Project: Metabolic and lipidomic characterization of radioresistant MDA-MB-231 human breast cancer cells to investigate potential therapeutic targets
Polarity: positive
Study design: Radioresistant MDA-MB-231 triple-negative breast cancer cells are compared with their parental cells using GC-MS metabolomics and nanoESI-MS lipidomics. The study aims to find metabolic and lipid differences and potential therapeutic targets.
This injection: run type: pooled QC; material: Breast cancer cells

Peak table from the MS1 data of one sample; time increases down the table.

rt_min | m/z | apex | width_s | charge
1.20 | 721.2 | 2.2e4 | 7 | -
1.20 | 762.9 | 2.2e4 | 1 | -
1.20 | 624.0 | 2.0e4 | 6 | -
1.20 | 1042.4 | 1.8e4 | 2 | -
1.20 | 773.0 | 2.3e4 | 5 | 1
1.20 | 810.5 | 2.3e4 | 6 | -
1.20 | 703.2 | 2.0e4 | 4 | -
1.20 | 944.7 | 1.9e4 | 2 | -
1.20 | 820.0 | 3.2e4 | 1 | -
1.20 | 677.0 | 2.1e4 | 7 | -
1.20 | 959.0 | 1.9e4 | 1 | -
1.20 | 692.5 | 1.9e4 | 2 | -
1.20 | 826.0 | 2.1e4 | 3 | -
1.20 | 796.8 | 2.1e4 | 3 | -
1.20 | 1038.1 | 2.1e4 | 5 | -
1.20 | 782.2 | 1.9e4 | 3 | -
1.21 | 808.3 | 3.6e4 | 1 | -
1.21 | 563.6 | 3.1e4 | 2 | -
1.21 | 775.4 | 2.9e4 | 5 | -
1.21 | 607.2 | 2.7e4 | 4 | -
1.21 | 585.1 | 2.6e4 | 9 | -
1.21 | 531.9 | 2.4e4 | 4 | -
1.21 | 1007.0 | 2.2e4 | 2 | -
1.21 | 639.8 | 2.0e4 | 2 | -
1.21 | 842.6 | 1.8e4 | 1 | -
1.21 | 768.4 | 3.2e4 | 5 | 1
1.21 | 733.7 | 2.8e4 | 2 | -
1.21 | 792.2 | 2.3e4 | 6 | -
1.21 | 611.3 | 2.2e4 | 2 | -
1.21 | 1055.8 | 2.1e4 | 4 | -
1.21 | 616.9 | 1.9e4 | 2 | -
1.21 | 775.9 | 1.9e4 | 2 | -
1.21 | 614.0 | 1.8e4 | 7 | -
1.21 | 687.1 | 2.6e4 | 4 | -
1.21 | 596.1 | 2.3e4 | 1 | -
1.21 | 820.9 | 3.5e4 | 8 | -
1.21 | 579.2 | 3.3e4 | 4 | -
1.21 | 814.7 | 3.1e4 | 9 | -
1.21 | 626.9 | 2.7e4 | 13 | 1
1.21 | 504.5 | 2.2e4 | 1 | -
